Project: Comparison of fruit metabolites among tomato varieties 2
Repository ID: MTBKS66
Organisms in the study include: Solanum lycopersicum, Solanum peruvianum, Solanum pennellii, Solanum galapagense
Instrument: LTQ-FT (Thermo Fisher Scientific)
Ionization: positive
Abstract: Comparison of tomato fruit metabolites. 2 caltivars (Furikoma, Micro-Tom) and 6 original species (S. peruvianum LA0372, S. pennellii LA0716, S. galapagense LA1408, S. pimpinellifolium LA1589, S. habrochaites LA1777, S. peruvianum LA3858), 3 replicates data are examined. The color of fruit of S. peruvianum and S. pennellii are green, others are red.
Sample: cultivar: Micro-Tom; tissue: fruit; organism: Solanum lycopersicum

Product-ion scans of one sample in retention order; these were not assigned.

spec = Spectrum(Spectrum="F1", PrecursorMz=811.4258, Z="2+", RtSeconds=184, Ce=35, ms2={
    737.240: 100.0,
    680.425: 59.3,
    736.565: 29.5,
    788.509: 22.4,
    1165.603: 17.9,
    722.972: 14.8,
    666.384: 13.0,
    793.688: 12.1,
    1164.746: 9.8,
    1222.505: 7.4,
    1066.529: 7.0,
    1166.545: 6.4,
    1221.655: 5.0,
    1065.462: 4.6,
    802.129: 4.5,
    995.423: 4.3,
    727.825: 3.8,
    681.466: 3.4,
    794.763: 2.8,
    1223.492: 2.7,
    456.233: 2.5,
    764.332: 2.1,
    308.137: 2.1,
    439.195: 2.0,
    728.524: 1.9,
    781.164: 1.8,
    723.981: 1.7,
    994.312: 1.5
})

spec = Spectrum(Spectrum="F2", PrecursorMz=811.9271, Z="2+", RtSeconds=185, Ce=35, ms2={
    737.519: 100.0,
    736.808: 50.6,
    680.955: 42.5,
    680.216: 25.9,
    788.865: 23.4,
    1166.551: 16.9,
    1165.527: 14.7,
    666.726: 13.6,
    723.389: 13.1,
    794.120: 12.9,
    789.563: 7.1,
    728.566: 6.9,
    802.542: 6.9,
    1223.503: 6.6,
    1066.503: 6.1,
    722.735: 5.7,
    1067.487: 5.4,
    1164.479: 4.8,
    1167.494: 3.8,
    1222.463: 3.8,
    1065.418: 3.8,
    724.172: 3.7,
    667.387: 3.7,
    738.401: 3.1,
    996.618: 3.1,
    995.469: 2.9,
    308.156: 2.9,
    1360.531: 2.5
})

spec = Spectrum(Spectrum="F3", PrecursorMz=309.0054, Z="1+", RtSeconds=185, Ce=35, ms2={
    281.014: 100.0,
    245.047: 82.4,
    266.901: 31.3,
    246.070: 19.1,
    203.066: 17.3,
    202.013: 12.2,
    265.961: 11.0,
    210.113: 11.0,
    244.033: 10.9,
    280.005: 10.1,
    209.095: 8.7,
    282.125: 4.3,
    174.963: 2.9,
    175.993: 2.7,
    181.163: 2.3,
    268.033: 2.1,
    216.894: 1.8,
    239.060: 1.5,
    224.041: 1.2,
    204.000: 1.1
})

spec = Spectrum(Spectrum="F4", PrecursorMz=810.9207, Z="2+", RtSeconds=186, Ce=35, ms2={
    736.968: 100.0,
    680.079: 90.8,
    736.344: 89.8,
    788.108: 27.8,
    1164.529: 27.2,
    666.052: 24.1,
    722.465: 14.8,
    1165.531: 14.6,
    1065.446: 13.8,
    793.564: 13.5,
    1221.549: 12.5,
    723.079: 10.0,
    727.692: 8.7,
    1222.610: 6.8,
    1066.424: 6.1,
    680.981: 5.9,
    788.992: 5.9,
    994.470: 5.7,
    792.807: 4.9,
    308.223: 4.3,
    995.517: 3.7,
    802.147: 3.7,
    456.303: 3.4,
    1166.600: 3.3,
    666.938: 3.2,
    801.410: 3.2,
    421.217: 3.1,
    439.315: 3.0
})

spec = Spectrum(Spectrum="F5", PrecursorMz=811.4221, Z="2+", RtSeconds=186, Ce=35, ms2={
    736.780: 100.0,
    680.226: 56.2,
    737.458: 41.3,
    1165.502: 22.0,
    788.377: 19.0,
    680.984: 16.0,
    722.766: 14.0,
    666.270: 11.4,
    793.688: 11.1,
    1222.582: 8.6,
    1164.493: 8.0,
    728.048: 6.5,
    1166.513: 6.3,
    1066.467: 6.2,
    723.502: 5.9,
    666.996: 5.0,
    789.031: 4.9,
    1065.430: 4.3,
    994.445: 3.7,
    995.461: 3.7,
    308.231: 3.3,
    1223.543: 3.2,
    801.952: 2.8,
    794.419: 2.8,
    1221.633: 2.7,
    1067.497: 2.5,
    1359.355: 2.1,
    793.038: 1.7
})

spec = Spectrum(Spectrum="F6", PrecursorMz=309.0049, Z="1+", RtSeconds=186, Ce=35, ms2={
    245.021: 100.0,
    280.960: 97.7,
    266.946: 34.7,
    203.031: 22.4,
    280.187: 14.2,
    246.126: 14.2,
    244.070: 12.5,
    265.942: 11.9,
    201.996: 10.9,
    210.150: 10.6,
    209.100: 8.8,
    176.127: 5.1,
    175.007: 4.0,
    181.148: 3.0,
    239.066: 2.3,
    224.026: 1.8,
    282.060: 1.6,
    217.127: 1.6,
    208.069: 1.4,
    237.974: 1.1
})

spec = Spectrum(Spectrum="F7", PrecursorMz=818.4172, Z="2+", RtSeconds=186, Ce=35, ms2={
    786.564: 100.0,
    736.494: 65.1,
    680.035: 47.1,
    778.146: 39.9,
    1164.440: 38.3,
    666.012: 19.9,
    801.086: 19.5,
    1165.539: 16.4,
    1065.530: 14.8,
    777.545: 14.5,
    1221.444: 14.3,
    744.434: 12.1,
    994.438: 10.6,
    722.260: 8.6,
    808.463: 7.8,
    1358.610: 6.8,
    1222.482: 6.7,
    472.240: 6.1,
    1066.494: 6.0,
    687.693: 5.8,
    571.407: 5.4,
    722.875: 4.7,
    642.387: 4.5,
    1359.614: 3.9,
    727.445: 3.9,
    995.484: 3.7,
    1136.498: 3.6,
    308.252: 3.4
})

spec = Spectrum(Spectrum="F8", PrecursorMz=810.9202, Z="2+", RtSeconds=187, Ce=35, ms2={
    736.513: 100.0,
    679.775: 30.1,
    680.450: 25.7,
    1164.545: 17.6,
    666.034: 14.1,
    788.517: 11.3,
    787.806: 10.1,
    722.370: 9.4,
    1065.405: 8.6,
    1165.523: 8.4,
    793.208: 7.9,
    737.486: 7.3,
    1221.551: 6.7,
    723.064: 6.6,
    1066.472: 4.4,
    727.662: 4.2,
    1222.567: 4.1,
    994.396: 3.8,
    794.069: 3.0,
    308.312: 2.9,
    801.701: 2.8,
    538.301: 2.2,
    995.398: 1.8,
    780.252: 1.7,
    1166.541: 1.6,
    456.294: 1.5,
    1358.633: 1.5,
    666.886: 1.4
})

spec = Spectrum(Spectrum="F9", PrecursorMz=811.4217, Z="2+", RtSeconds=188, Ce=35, ms2={
    736.766: 100.0,
    680.248: 44.6,
    737.497: 31.8,
    788.476: 21.0,
    1165.498: 15.1,
    723.070: 14.5,
    666.156: 11.2,
    680.881: 10.7,
    1164.640: 10.4,
    793.723: 7.6,
    1222.502: 6.9,
    1066.499: 6.6,
    1166.483: 5.5,
    727.787: 5.1,
    666.997: 5.1,
    728.510: 4.0,
    995.532: 3.4,
    1223.580: 3.0,
    1221.495: 2.9,
    1065.406: 2.6,
    439.325: 2.6,
    308.198: 2.5,
    794.444: 2.4,
    1067.535: 2.0,
    722.405: 2.0,
    801.872: 2.0,
    681.485: 1.8,
    994.330: 1.7
})

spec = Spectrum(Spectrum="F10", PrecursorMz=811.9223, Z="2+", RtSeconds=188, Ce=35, ms2={
    737.456: 100.0,
    680.970: 48.4,
    736.636: 28.9,
    788.963: 26.2,
    680.228: 22.9,
    1166.480: 16.0,
    794.138: 14.4,
    1165.493: 11.3,
    723.481: 10.5,
    667.008: 9.4,
    722.780: 6.8,
    1067.562: 6.3,
    1164.479: 5.7,
    1223.577: 5.4,
    1066.396: 5.4,
    728.337: 4.3,
    738.449: 4.3,
    1222.593: 4.1,
    666.400: 4.1,
    996.558: 3.5,
    1167.481: 3.5,
    995.500: 3.4,
    729.013: 2.7,
    802.378: 2.5,
    1065.407: 2.4,
    308.284: 2.3,
    1221.492: 2.1,
    665.712: 2.1
})

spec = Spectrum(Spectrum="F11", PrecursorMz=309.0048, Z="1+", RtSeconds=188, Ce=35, ms2={
    281.021: 100.0,
    245.051: 85.0,
    266.990: 36.7,
    203.075: 21.0,
    246.112: 14.5,
    202.017: 12.6,
    244.149: 12.2,
    266.025: 11.5,
    209.069: 11.0,
    280.060: 10.3,
    210.076: 7.6,
    174.964: 4.9,
    176.088: 4.2,
    181.134: 3.5,
    217.131: 1.8,
    223.985: 1.2,
    238.829: 1.2
})

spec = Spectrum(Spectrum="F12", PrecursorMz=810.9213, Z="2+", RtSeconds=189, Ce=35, ms2={
    736.570: 100.0,
    680.037: 51.1,
    1164.495: 18.4,
    788.116: 17.4,
    666.069: 11.8,
    722.604: 11.3,
    1165.507: 9.7,
    737.433: 9.5,
    1221.648: 8.0,
    1065.404: 7.4,
    793.090: 7.0,
    680.895: 5.8,
    1222.628: 4.8,
    994.356: 4.5,
    727.574: 3.9,
    1066.516: 3.9,
    794.074: 3.5,
    456.223: 3.1,
    728.348: 2.8,
    666.927: 2.6,
    308.256: 2.6,
    995.553: 2.3,
    801.969: 1.9,
    538.301: 1.9,
    780.266: 1.8,
    801.348: 1.8,
    788.892: 1.6,
    609.275: 1.6
})

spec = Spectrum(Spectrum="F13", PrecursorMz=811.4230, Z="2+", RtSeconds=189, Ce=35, ms2={
    736.961: 100.0,
    680.173: 37.7,
    680.901: 15.2,
    788.452: 15.0,
    1165.505: 13.6,
    793.824: 10.6,
    666.179: 10.4,
    722.740: 8.4,
    1164.381: 6.9,
    1222.431: 6.1,
    1066.510: 6.0,
    727.981: 5.0,
    723.472: 4.9,
    1166.591: 4.5,
    737.988: 4.2,
    1065.683: 3.9,
    667.057: 3.6,
    995.540: 3.0,
    1223.552: 3.0,
    789.430: 3.0,
    994.510: 2.8,
    308.204: 2.3,
    728.944: 2.2,
    802.094: 2.1,
    1067.596: 2.0,
    309.293: 1.5,
    456.354: 1.5,
    1221.367: 1.3
})

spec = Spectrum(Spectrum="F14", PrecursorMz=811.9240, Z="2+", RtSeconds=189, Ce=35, ms2={
    737.529: 100.0,
    680.625: 67.0,
    736.809: 52.0,
    788.808: 18.0,
    1166.560: 16.0,
    1165.733: 15.0,
    723.208: 14.9,
    666.941: 14.8,
    794.177: 14.6,
    1223.569: 11.2,
    1164.717: 10.3,
    681.408: 9.6,
    789.493: 8.4,
    666.101: 7.4,
    1067.491: 6.3,
    729.127: 5.3,
    1222.498: 5.1,
    728.349: 5.1,
    1066.437: 4.9,
    802.378: 4.5,
    308.255: 4.1,
    996.504: 4.0,
    1167.431: 3.8,
    724.025: 3.5,
    994.538: 2.6,
    995.603: 2.6,
    1068.455: 2.5,
    1360.689: 2.2
})

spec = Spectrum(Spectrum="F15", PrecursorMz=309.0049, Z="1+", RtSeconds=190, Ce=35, ms2={
    245.087: 100.0,
    281.073: 99.1,
    266.938: 37.1,
    202.976: 19.9,
    246.152: 14.6,
    280.134: 14.2,
    244.091: 13.7,
    265.936: 13.5,
    202.000: 12.6,
    210.195: 9.9,
    209.138: 9.9,
    176.073: 5.5,
    175.065: 4.5,
    181.087: 3.9,
    238.956: 2.5,
    282.138: 2.3,
    217.094: 2.2,
    223.176: 1.4,
    268.023: 1.4,
    208.078: 1.2,
    224.001: 1.1,
    238.149: 1.1,
    180.050: 1.1,
    204.049: 1.0
})

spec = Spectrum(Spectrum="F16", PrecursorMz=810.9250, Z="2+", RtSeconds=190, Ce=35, ms2={
    736.552: 100.0,
    680.035: 49.6,
    788.085: 18.0,
    1164.523: 17.6,
    666.058: 11.3,
    722.403: 9.6,
    1165.453: 9.2,
    1221.508: 8.0,
    737.376: 8.0,
    1065.463: 7.6,
    723.070: 6.3,
    1222.591: 6.1,
    793.092: 5.4,
    727.966: 5.3,
    680.921: 4.8,
    994.436: 3.8,
    1066.488: 3.7,
    308.264: 3.1,
    788.967: 2.5,
    793.847: 2.2,
    995.449: 2.0,
    538.279: 2.0,
    666.992: 2.0,
    1358.656: 1.8,
    609.290: 1.8,
    1166.551: 1.7,
    1223.514: 1.7,
    456.265: 1.6
})

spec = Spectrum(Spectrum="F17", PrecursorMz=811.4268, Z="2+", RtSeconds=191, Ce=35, ms2={
    736.765: 100.0,
    680.329: 58.6,
    737.469: 32.6,
    788.440: 21.9,
    1165.504: 17.5,
    666.614: 14.1,
    722.825: 11.7,
    793.711: 10.7,
    1066.430: 7.7,
    1222.515: 7.5,
    1164.482: 7.2,
    1166.487: 5.7,
    665.927: 5.5,
    681.387: 5.1,
    1065.438: 5.0,
    723.440: 4.0,
    727.792: 3.6,
    995.445: 3.2,
    728.573: 3.2,
    780.199: 2.7,
    1223.485: 2.6,
    671.589: 2.6,
    1359.851: 2.5,
    1221.520: 2.5,
    308.167: 2.2,
    994.331: 2.2,
    439.260: 2.2,
    789.349: 2.1
})

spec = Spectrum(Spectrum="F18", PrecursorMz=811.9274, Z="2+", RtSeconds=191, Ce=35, ms2={
    737.481: 100.0,
    681.009: 42.0,
    736.686: 34.8,
    680.274: 31.7,
    788.998: 22.5,
    666.623: 17.0,
    1166.503: 15.1,
    723.556: 10.7,
    1165.541: 8.9,
    728.679: 8.1,
    722.772: 6.3,
    794.103: 6.3,
    1223.481: 6.3,
    1164.462: 5.1,
    1222.559: 5.0,
    1067.585: 4.9,
    1066.638: 4.5,
    802.724: 4.3,
    794.954: 4.0,
    1167.483: 3.7,
    682.033: 3.4,
    667.575: 3.4,
    995.542: 3.3,
    789.979: 2.7,
    308.236: 2.7,
    780.419: 2.4,
    1065.593: 2.4,
    1221.492: 2.3
})

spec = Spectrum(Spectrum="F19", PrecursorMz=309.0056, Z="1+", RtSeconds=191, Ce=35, ms2={
    280.994: 100.0,
    245.075: 95.6,
    266.963: 33.9,
    203.010: 21.8,
    246.130: 13.9,
    266.051: 13.1,
    202.121: 12.3,
    280.011: 11.2,
    210.148: 10.7,
    244.079: 10.3,
    209.099: 9.3,
    176.000: 4.7,
    174.984: 4.1,
    239.039: 2.4,
    181.115: 2.2,
    282.065: 2.1,
    217.204: 2.0,
    223.969: 1.3,
    268.074: 1.1,
    237.926: 1.0,
    173.954: 1.0
})

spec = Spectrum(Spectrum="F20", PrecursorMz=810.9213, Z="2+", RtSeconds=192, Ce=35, ms2={
    736.567: 100.0,
    680.043: 46.3,
    788.027: 20.4,
    1164.526: 16.2,
    665.931: 13.1,
    722.599: 10.8,
    1165.510: 9.5,
    737.373: 9.5,
    1065.422: 6.9,
    793.619: 5.7,
    680.907: 5.7,
    1221.524: 5.5,
    1222.528: 4.2,
    792.858: 4.1,
    728.048: 3.9,
    801.562: 3.4,
    1066.443: 3.3,
    308.299: 3.2,
    994.493: 3.0,
    788.957: 2.8,
    1166.485: 2.3,
    538.273: 2.2,
    456.186: 2.1,
    671.161: 1.7,
    666.868: 1.6,
    723.452: 1.6,
    995.566: 1.6,
    727.327: 1.6
})

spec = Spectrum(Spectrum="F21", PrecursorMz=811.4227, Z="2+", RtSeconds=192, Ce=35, ms2={
    736.788: 100.0,
    680.200: 46.1,
    737.449: 37.5,
    1165.520: 20.5,
    788.278: 16.4,
    681.005: 15.2,
    722.839: 14.8,
    666.412: 14.6,
    793.586: 12.2,
    1066.535: 7.8,
    1222.509: 7.8,
    1164.471: 7.3,
    788.981: 6.9,
    1166.571: 6.3,
    995.426: 4.9,
    728.180: 4.2,
    665.807: 3.1,
    1221.620: 2.9,
    1223.505: 2.8,
    802.211: 2.7,
    308.284: 2.6,
    1065.452: 2.6,
    723.530: 2.5,
    671.608: 2.2,
    794.447: 2.1,
    994.514: 1.9,
    1359.558: 1.4,
    609.220: 1.3
})

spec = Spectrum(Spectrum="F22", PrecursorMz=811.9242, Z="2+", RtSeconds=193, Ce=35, ms2={
    737.305: 100.0,
    680.973: 60.4,
    736.668: 40.0,
    737.980: 29.6,
    680.250: 28.6,
    788.857: 22.1,
    1166.505: 22.0,
    723.529: 18.8,
    1165.500: 16.1,
    667.006: 13.2,
    1223.498: 11.4,
    794.570: 10.4,
    666.132: 10.0,
    1067.485: 10.0,
    793.843: 9.3,
    728.727: 9.0,
    789.526: 9.0,
    1164.525: 7.9,
    722.748: 7.9,
    1222.545: 5.8,
    1167.475: 5.1,
    802.556: 4.9,
    1066.468: 4.6,
    996.457: 4.5,
    780.377: 3.9,
    995.423: 3.6,
    1065.636: 3.5,
    308.182: 3.2
})

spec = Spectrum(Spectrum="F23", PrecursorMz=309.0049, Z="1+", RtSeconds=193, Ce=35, ms2={
    281.036: 100.0,
    245.081: 89.4,
    266.985: 30.7,
    202.936: 20.4,
    246.042: 15.9,
    201.924: 11.1,
    210.125: 10.2,
    244.076: 10.1,
    265.975: 9.9,
    280.021: 9.4,
    209.138: 8.9,
    174.993: 5.4,
    176.011: 4.6,
    239.017: 2.7,
    181.148: 2.5,
    217.084: 1.9,
    282.093: 1.8,
    223.925: 1.7,
    238.007: 1.4,
    208.211: 1.1,
    268.109: 1.1
})

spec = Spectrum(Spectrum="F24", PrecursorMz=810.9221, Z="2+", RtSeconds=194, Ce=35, ms2={
    736.555: 100.0,
    680.045: 48.0,
    788.087: 20.6,
    1164.480: 17.2,
    666.083: 15.0,
    737.391: 10.9,
    1165.485: 10.7,
    722.357: 8.3,
    793.192: 7.7,
    1065.478: 6.8,
    723.076: 6.7,
    1221.510: 6.3,
    1222.516: 4.1,
    1066.517: 3.9,
    801.650: 3.6,
    793.879: 3.3,
    727.767: 3.3,
    680.897: 3.1,
    994.460: 3.0,
    538.271: 2.2,
    788.944: 2.2,
    995.532: 2.1,
    308.304: 2.1,
    1166.524: 1.8,
    439.293: 1.7,
    626.281: 1.5,
    671.770: 1.5,
    1037.568: 1.4
})

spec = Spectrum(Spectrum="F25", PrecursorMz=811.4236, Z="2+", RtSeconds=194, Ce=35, ms2={
    737.098: 100.0,
    680.390: 61.9,
    736.476: 22.3,
    1165.550: 22.1,
    788.430: 21.1,
    723.020: 19.3,
    1164.673: 11.0,
    666.198: 10.8,
    793.662: 7.8,
    1222.517: 7.5,
    1066.529: 6.6,
    802.140: 5.3,
    681.520: 5.2,
    1166.592: 5.0,
    667.135: 4.8,
    727.717: 4.6,
    728.505: 3.6,
    1223.519: 3.6,
    308.232: 3.5,
    1221.433: 3.5,
    1065.560: 3.4,
    789.317: 3.3,
    1067.529: 3.1,
    995.498: 2.7,
    996.495: 2.1,
    994.530: 2.1,
    555.220: 2.0,
    421.192: 1.9
})

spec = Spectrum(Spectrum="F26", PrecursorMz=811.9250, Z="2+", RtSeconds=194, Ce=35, ms2={
    737.521: 100.0,
    736.843: 57.1,
    680.910: 49.9,
    680.185: 28.5,
    723.196: 19.2,
    788.855: 17.5,
    1166.547: 16.7,
    1165.475: 14.2,
    667.045: 13.7,
    794.085: 11.8,
    1222.623: 9.0,
    1066.491: 8.8,
    1164.505: 8.0,
    1067.527: 7.5,
    1223.523: 7.2,
    728.699: 6.9,
    789.595: 6.2,
    666.318: 5.4,
    802.405: 5.2,
    724.033: 4.9,
    1065.488: 4.1,
    682.128: 3.9,
    1167.533: 3.6,
    795.008: 3.4,
    308.166: 3.3,
    995.422: 3.3,
    738.469: 3.1,
    996.428: 2.8
})

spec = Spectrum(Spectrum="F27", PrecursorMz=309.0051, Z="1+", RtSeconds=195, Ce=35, ms2={
    281.130: 100.0,
    245.076: 89.2,
    266.943: 31.9,
    203.006: 19.7,
    246.078: 14.1,
    244.122: 11.7,
    202.006: 9.9,
    209.138: 9.5,
    265.958: 9.4,
    280.071: 9.0,
    210.173: 7.5,
    176.106: 6.2,
    175.044: 5.2,
    217.103: 2.2,
    181.175: 2.1,
    239.015: 2.0,
    223.162: 1.4,
    208.234: 1.2,
    238.030: 1.1,
    224.055: 1.1
})

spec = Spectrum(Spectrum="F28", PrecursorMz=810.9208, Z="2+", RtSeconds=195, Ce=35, ms2={
    680.111: 100.0,
    736.307: 96.0,
    736.957: 80.5,
    1164.459: 30.8,
    788.103: 28.4,
    666.038: 26.5,
    1165.508: 18.3,
    722.401: 14.8,
    1221.529: 13.2,
    723.017: 12.4,
    1065.488: 12.4,
    727.713: 9.0,
    793.352: 7.9,
    793.976: 7.3,
    994.364: 7.0,
    1222.510: 6.7,
    308.148: 5.1,
    788.880: 4.8,
    1066.445: 4.8,
    801.676: 4.5,
    1166.496: 4.1,
    456.288: 3.8,
    792.740: 3.7,
    671.200: 3.2,
    538.244: 3.1,
    995.336: 3.1,
    626.354: 2.5,
    1358.547: 2.4
})

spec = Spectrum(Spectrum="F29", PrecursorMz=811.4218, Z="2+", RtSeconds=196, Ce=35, ms2={
    736.914: 100.0,
    680.468: 36.6,
    788.457: 20.5,
    1165.524: 16.0,
    722.965: 13.5,
    666.574: 8.9,
    679.798: 8.5,
    737.914: 7.4,
    794.033: 6.7,
    1164.492: 6.0,
    1222.542: 5.6,
    1066.459: 5.5,
    1166.640: 4.6,
    793.307: 3.7,
    681.367: 3.0,
    727.814: 2.9,
    665.828: 2.9,
    995.348: 2.7,
    1065.387: 2.3,
    308.176: 2.2,
    728.618: 2.2,
    1221.618: 2.0,
    789.470: 1.8,
    802.416: 1.6,
    994.365: 1.5,
    671.931: 1.5,
    1223.555: 1.5,
    1359.572: 1.4
})

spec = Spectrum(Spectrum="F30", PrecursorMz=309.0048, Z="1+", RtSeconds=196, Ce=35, ms2={
    281.025: 100.0,
    245.080: 85.2,
    266.928: 30.5,
    203.061: 20.7,
    246.106: 13.1,
    244.181: 10.8,
    202.020: 10.8,
    265.957: 10.4,
    280.021: 9.5,
    208.922: 7.8,
    210.169: 7.7,
    174.925: 5.4,
    176.094: 5.1,
    181.107: 2.8,
    239.033: 2.2,
    237.977: 2.0,
    216.991: 1.7,
    224.075: 1.5,
    282.062: 1.1,
    223.060: 1.0
})
